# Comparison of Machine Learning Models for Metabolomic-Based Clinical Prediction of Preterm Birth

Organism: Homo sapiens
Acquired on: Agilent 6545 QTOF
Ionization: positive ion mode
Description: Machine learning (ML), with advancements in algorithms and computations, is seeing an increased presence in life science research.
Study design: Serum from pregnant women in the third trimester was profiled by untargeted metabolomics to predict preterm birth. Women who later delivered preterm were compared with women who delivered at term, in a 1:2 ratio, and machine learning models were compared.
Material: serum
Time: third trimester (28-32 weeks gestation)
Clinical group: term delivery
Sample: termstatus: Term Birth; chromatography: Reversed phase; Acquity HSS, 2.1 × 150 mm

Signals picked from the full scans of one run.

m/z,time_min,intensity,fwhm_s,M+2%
268.187,7.69,1.9e3,9,-
349.161,7.69,6.4e2,8,-
289.141,7.70,2.3e3,4,-
181.122,7.70,8.9e2,5,-
203.103,7.71,2.1e3,3,-
206.117,7.71,9.0e2,3,-
343.294,7.71,8.4e2,3,-
198.185,7.71,5.6e2,3,-
279.156,7.72,2.2e3,6,-
241.177,7.72,7.7e2,4,-
285.257,7.72,2.4e3,4,-
253.140,7.72,1.2e3,5,-
395.202,7.72,1.1e3,5,-
519.291,7.72,6.5e2,4,-
369.225,7.73,7.2e2,14,-
231.062,7.73,6.3e2,4,-
297.130,7.73,1.2e3,4,-
229.263,7.73,7.1e2,5,-
237.146,7.74,1.5e3,9,-
471.218,7.74,1.2e3,3,-
333.165,7.74,7.8e2,6,-
167.013,7.74,5.2e2,26,-
355.171,7.74,8.3e2,6,-
407.202,7.75,3.8e3,7,-
208.134,7.75,3.1e3,4,-
271.189,7.75,2.3e3,3,-
289.200,7.75,1.9e3,4,-
423.197,7.75,1.6e3,4,-
184.591,7.75,9.3e2,4,-
229.199,7.75,7.5e2,8,-
375.213,7.75,5.2e2,7,-
304.284,7.76,2.2e3,3,-
180.101,7.76,9.8e2,3,-
329.194,7.77,7.9e2,5,-
265.177,7.78,1.0e3,12,-
347.145,7.78,9.3e2,4,-
363.212,7.79,6.6e2,7,-
250.144,7.79,5.4e2,12,-
323.181,7.79,5.2e2,12,-
255.167,7.79,3.2e3,4,-
283.151,7.82,9.5e2,8,-
172.169,7.82,1.9e3,4,-
235.130,7.82,1.6e3,13,-
313.161,7.83,2.5e3,4,-
242.284,7.83,2.4e3,3,-
281.172,7.83,1.1e3,13,-
405.187,7.84,1.5e3,4,-
139.581,7.84,7.1e2,3,-
313.196,7.84,5.2e2,5,-
180.136,7.85,2.6e3,4,-
391.207,7.85,1.0e3,6,-
351.214,7.85,5.2e2,5,-
253.177,7.86,3.4e3,4,-
251.124,7.86,2.3e3,5,-
250.114,7.86,1.1e3,7,-
119.067,7.86,7.5e2,3,-
343.187,7.86,7.2e2,6,-
214.253,7.86,5.9e2,7,-
393.187,7.87,1.6e3,5,-
209.114,7.87,1.4e3,9,-
247.167,7.87,1.3e3,4,-
411.197,7.87,1.1e3,5,-
293.135,7.88,9.1e2,6,-
304.284,7.88,2.3e3,3,-
200.164,7.88,6.7e2,4,-
377.192,7.88,6.0e2,8,-
397.182,7.88,5.9e2,5,-
601.365,7.88,5.9e2,10,-
337.161,7.89,7.9e2,5,-
623.391,7.89,6.6e2,12,-
535.339,7.89,1.7e3,12,-
223.063,7.89,8.2e2,4,-
579.364,7.90,1.0e3,13,-
322.200,7.91,2.1e3,3,-
557.339,7.91,9.4e2,10,-
274.273,7.91,6.8e2,6,-
344.183,7.91,6.1e2,4,-
403.265,7.92,3.9e3,11,-
491.315,7.92,2.5e3,11,-
341.192,7.92,5.7e2,5,-
226.119,7.92,7.2e2,5,-
439.193,7.92,7.0e2,4,-
535.827,7.92,6.3e2,10,-
289.139,7.92,5.3e2,6,-
295.151,7.93,2.0e3,4,-
359.239,7.93,1.9e3,11,-
513.313,7.93,1.2e3,11,-
583.253,7.93,5.4e2,3,-
447.290,7.93,3.4e3,11,-
357.166,7.93,7.8e2,5,-
309.166,7.94,1.3e3,5,-
443.231,7.94,9.5e2,3,-
150.513,7.94,9.2e2,4,-
238.180,7.94,7.6e2,4,-
179.014,7.95,2.2e3,4,-
180.963,7.95,1.9e3,4,-
328.151,7.95,1.6e3,3,-
459.068,7.95,1.2e3,4,-
162.038,7.95,1.2e3,4,-
180.012,7.95,1.1e3,4,-
266.519,7.95,7.0e2,3,-
347.217,7.95,5.5e2,13,-
219.047,7.95,3.1e3,4,-
150.016,7.95,2.9e3,4,-
347.040,7.95,2.6e3,2,-
178.014,7.95,2.3e3,4,-
302.999,7.95,2.2e3,4,-
158.519,7.95,1.5e3,4,-
129.000,7.95,1.3e3,5,-
175.024,7.95,1.2e3,5,-
339.177,7.95,9.9e2,12,-
319.988,7.95,9.3e2,4,-
171.027,7.95,9.1e2,4,-
348.040,7.95,7.0e2,2,-
491.801,7.95,6.6e2,10,-
125.005,7.95,6.5e2,3,-
259.533,7.95,6.5e2,3,-
236.073,7.95,6.0e2,5,-
633.253,7.95,5.9e2,4,-
456.059,7.95,5.6e2,2,-
324.250,7.95,5.2e2,3,-
249.109,7.96,2.6e3,4,-
315.213,7.96,2.0e3,6,-
413.135,7.96,8.5e2,7,-
239.020,7.96,6.6e2,3,-
345.202,7.96,1.7e3,21,-
375.213,7.96,8.0e2,5,-
469.286,7.97,1.3e3,11,-
379.208,7.97,5.3e2,13,-
303.272,7.98,1.3e3,4,-
321.107,7.98,8.3e2,3,-
325.161,7.98,6.0e2,11,-
292.188,7.98,5.6e2,3,-
250.060,7.98,2.1e3,4,-
447.775,7.98,5.8e2,11,-
385.221,7.99,3.5e3,3,-
212.088,7.99,1.6e3,4,-
252.057,7.99,8.7e2,4,-
289.177,7.99,8.3e2,6,-
469.789,7.99,6.5e2,10,-
423.177,7.99,5.4e2,3,-
172.169,8.00,3.4e3,3,-
286.273,8.00,1.7e3,4,-
439.228,8.00,6.4e2,4,-
425.260,8.00,1.0e3,10,-
205.119,8.01,1.5e3,4,-
379.171,8.01,8.7e2,7,-
249.205,8.01,5.2e2,5,-
294.203,8.02,8.6e2,3,-
255.158,8.03,3.6e3,3,-
299.122,8.03,1.0e3,4,-
167.570,8.03,6.8e2,3,-
188.083,8.03,6.5e2,3,-
273.145,8.03,5.5e2,5,-
61.007,8.03,9.1e2,71,-
471.218,8.04,7.2e2,4,-
369.187,8.05,7.8e2,5,-
247.130,8.06,2.2e3,4,-
225.148,8.06,1.0e3,4,-
272.257,8.06,1.0e3,4,-
325.197,8.06,5.2e2,8,-
251.162,8.07,8.1e2,8,-
223.130,8.07,7.1e2,9,-
209.153,8.07,5.9e2,7,-
249.145,8.08,2.7e3,10,-
89.507,8.08,2.1e3,107,-
332.182,8.08,1.6e3,4,-
96.960,8.08,7.6e2,85,-
289.140,8.09,2.7e3,4,-
353.192,8.10,1.6e3,5,-
261.109,8.10,6.7e2,4,-
311.182,8.10,1.3e3,4,-
358.294,8.10,1.1e3,4,-
307.187,8.11,1.5e3,4,-
349.161,8.11,1.2e3,4,-
212.088,8.12,2.1e3,3,-
385.221,8.12,1.8e3,4,-
330.166,8.12,1.0e3,6,-
267.120,8.12,8.0e2,5,-
178.122,8.12,6.9e2,4,-
232.601,8.12,6.6e2,4,-
281.135,8.12,3.5e3,4,-
367.209,8.12,2.3e3,8,-
402.247,8.12,5.6e2,5,-
425.213,8.13,1.4e3,4,-
435.233,8.14,7.7e2,3,-
265.104,8.14,2.3e3,4,-
417.244,8.14,6.6e2,8,-
156.578,8.15,1.1e3,3,-
347.217,8.15,7.8e2,6,-
233.114,8.16,3.3e3,4,-
337.161,8.16,5.7e2,5,-
299.182,8.19,2.5e3,4,-
237.146,8.19,5.8e2,5,-
351.176,8.20,1.7e3,4,-
285.065,8.20,1.1e3,4,-
379.208,8.20,8.1e2,4,-
257.070,8.20,7.0e2,3,-
359.218,8.20,6.1e2,4,-
373.217,8.20,5.9e2,4,-
303.156,8.20,5.4e2,6,-
414.299,8.20,8.5e2,3,-
230.113,8.20,5.6e2,3,-
224.095,8.20,5.4e2,4,-
472.302,8.21,1.8e3,3,-
302.304,8.21,1.7e3,4,-
450.320,8.21,8.7e2,3,-
432.309,8.21,8.7e2,3,-
439.192,8.21,5.6e2,5,-
244.637,8.21,5.5e2,3,-
183.068,8.21,5.2e2,3,-
347.266,8.21,6.4e2,3,-
421.182,8.22,7.0e2,4,-
101.949,8.22,1.7e3,129,-
299.146,8.22,1.3e3,4,-
330.245,8.23,5.1e2,3,-
255.099,8.24,1.3e3,3,-
309.130,8.24,5.4e2,10,-
240.121,8.24,1.8e3,4,-
199.169,8.24,5.6e2,5,-
233.151,8.25,8.6e2,8,-
253.140,8.25,2.2e3,4,-
213.148,8.25,1.3e3,4,-
176.142,8.25,7.1e2,3,-
608.373,8.25,6.5e2,10,-
396.239,8.25,5.5e2,13,-
248.162,8.25,5.5e2,4,-
155.570,8.26,1.1e3,3,-
275.123,8.26,1.1e3,4,-
586.359,8.26,8.2e2,9,-
387.178,8.26,1.1e3,4,-
404.205,8.26,9.1e2,4,-
189.091,8.26,8.2e2,4,-
425.135,8.26,7.7e2,4,-
84.959,8.27,1.6e3,130,-
564.347,8.27,9.0e2,11,-
185.153,8.27,6.2e2,5,-
405.187,8.27,2.1e3,5,-
147.030,8.27,8.2e2,125,-
207.135,8.28,2.5e3,5,-
240.135,8.28,6.2e2,2,-
219.135,8.28,6.1e2,6,-
291.205,8.29,8.6e2,4,-
359.182,8.30,3.4e3,9,-
171.086,8.30,7.5e2,3,-
285.205,8.30,2.7e3,3,-
303.216,8.30,2.1e3,3,-
191.599,8.30,1.1e3,3,-
327.156,8.30,8.7e2,4,-
374.225,8.30,6.0e2,16,-
439.229,8.30,5.4e2,4,-
335.182,8.31,3.3e3,4,-
347.180,8.31,8.4e2,5,-
259.129,8.31,6.8e2,10,-
542.333,8.32,8.8e2,11,-
379.171,8.32,1.5e3,5,-
341.170,8.32,1.2e3,5,-
105.562,8.32,7.0e2,4,-
126.075,8.33,1.1e3,4,-
520.320,8.33,9.0e2,11,-
241.140,8.33,5.4e2,8,-
303.155,8.35,5.5e2,5,-
235.130,8.35,5.5e2,5,-
307.114,8.36,1.0e3,4,-
498.307,8.36,9.8e2,9,-
681.436,8.36,7.2e2,14,-
251.088,8.36,7.2e2,4,-
195.583,8.37,6.0e2,4,-
279.192,8.37,1.2e3,7,-
369.226,8.38,3.6e3,3,-
351.215,8.38,3.4e3,3,-
255.156,8.38,2.0e3,3,-
311.146,8.38,1.5e3,7,-
316.283,8.38,1.3e3,4,-
476.185,8.38,6.1e2,4,-
204.090,8.38,2.7e3,4,-
386.252,8.38,1.5e3,3,-
341.120,8.38,1.1e3,3,-
224.603,8.38,9.9e2,4,-
365.156,8.38,6.4e2,4,-
449.212,8.38,5.7e2,5,-
453.180,8.38,5.2e2,4,-
333.166,8.39,3.2e3,4,-
251.163,8.39,1.2e3,4,-
759.427,8.39,1.1e3,3,-
407.202,8.40,1.6e3,10,-
637.411,8.40,1.1e3,14,-
476.294,8.40,9.0e2,10,-
352.217,8.40,7.1e2,5,-
339.153,8.40,5.6e2,3,-
432.309,8.40,7.3e2,3,-
450.320,8.41,2.4e3,3,-
472.302,8.41,2.4e3,4,-
414.298,8.41,1.2e3,3,-
169.086,8.41,5.7e2,4,-
467.166,8.41,2.1e3,3,-
593.385,8.41,1.7e3,11,-
137.523,8.41,8.3e2,4,-
531.218,8.41,6.9e2,3,-
269.171,8.42,3.1e3,4,-
307.047,8.42,1.8e3,3,-
275.161,8.42,1.7e3,13,-
331.151,8.42,1.1e3,9,-
172.052,8.42,8.3e2,4,-
242.069,8.42,6.3e2,3,-
93.989,8.42,7.8e2,4,-
114.502,8.42,6.5e2,4,-
299.182,8.43,3.5e3,4,-
549.359,8.43,2.5e3,11,-
454.281,8.43,6.9e2,12,-
324.038,8.43,6.4e2,4,-
267.134,8.44,7.1e2,3,-
209.117,8.44,6.8e2,3,-
251.126,8.45,1.2e3,5,-
174.559,8.45,5.3e2,4,-
439.229,8.46,1.1e3,5,-
301.176,8.46,8.2e2,3,-
345.166,8.46,8.2e2,10,-
173.078,8.46,5.9e2,4,-
550.362,8.46,5.9e2,11,-
437.192,8.46,1.4e3,4,-
313.176,8.47,7.4e2,5,-
505.276,8.48,7.7e2,3,-
272.294,8.49,7.1e2,5,-
505.333,8.49,3.5e3,11,-
319.151,8.49,3.0e3,4,-
337.161,8.49,5.6e2,11,-
277.104,8.51,1.3e3,3,-
195.102,8.51,9.0e2,3,-
160.957,8.51,6.7e2,85,-
237.112,8.51,6.6e2,4,-
153.127,8.52,1.2e3,3,-
171.138,8.52,1.1e3,4,-
253.119,8.53,9.3e2,4,-
295.188,8.53,7.6e2,6,-
445.198,8.53,7.4e2,10,-
213.597,8.53,7.2e2,4,-
456.351,8.53,5.3e2,10,-
331.151,8.53,2.6e3,4,-
231.136,8.53,2.2e3,4,-
233.609,8.53,1.8e3,4,-
193.120,8.53,7.6e2,5,-
431.200,8.53,7.1e2,4,-
365.190,8.53,6.3e2,5,-
425.184,8.54,7.4e2,5,-
213.096,8.54,2.7e3,4,-
121.088,8.54,1.2e3,3,-
122.096,8.54,9.2e2,8,-
404.262,8.54,6.6e2,4,-
332.314,8.54,6.3e2,3,-
305.208,8.55,9.2e2,10,-
223.130,8.55,8.0e2,8,-
330.299,8.56,1.2e3,4,-
374.325,8.56,1.1e3,3,-
305.171,8.56,8.6e2,8,-
241.119,8.56,6.2e2,3,-
269.207,8.56,6.2e2,3,-
81.520,8.57,8.9e2,108,-
462.310,8.57,8.9e2,9,-
303.156,8.57,1.3e3,7,-
186.956,8.57,1.1e3,84,-
331.223,8.58,9.1e2,5,-
186.185,8.58,3.1e3,3,-
321.166,8.58,8.7e2,5,-
199.170,8.59,5.6e2,4,-
439.229,8.59,1.3e3,4,-
361.161,8.59,6.9e2,5,-
185.154,8.60,8.4e2,3,-
207.135,8.61,1.9e3,4,-
347.182,8.62,3.1e3,3,-
355.148,8.62,8.8e2,3,-
167.143,8.62,6.4e2,5,-
169.159,8.62,5.4e2,3,-
209.117,8.62,6.2e2,4,-
265.140,8.62,5.6e2,11,-
277.140,8.63,2.0e3,4,-
315.156,8.63,1.6e3,3,-
405.187,8.63,1.1e3,10,-
349.161,8.63,6.0e2,5,-
195.583,8.63,1.9e3,4,-
593.370,8.63,6.2e2,10,-
379.208,8.63,5.9e2,3,-
119.086,8.64,5.6e2,4,-
469.286,8.64,5.6e2,15,-
251.163,8.65,2.7e3,4,-
252.122,8.65,1.6e3,4,-
313.125,8.65,5.7e2,3,-
350.986,8.66,2.7e3,5,-
261.145,8.66,1.2e3,5,-
317.135,8.66,1.2e3,4,-
332.315,8.66,9.9e2,4,-
135.080,8.66,9.2e2,3,-
165.573,8.66,7.4e2,4,-
272.294,8.66,6.8e2,5,-
348.989,8.66,3.1e3,5,-
289.177,8.66,2.1e3,3,-
325.197,8.66,9.8e2,4,-
523.300,8.66,8.6e2,2,-
327.007,8.66,8.4e2,6,-
352.983,8.66,8.1e2,6,-
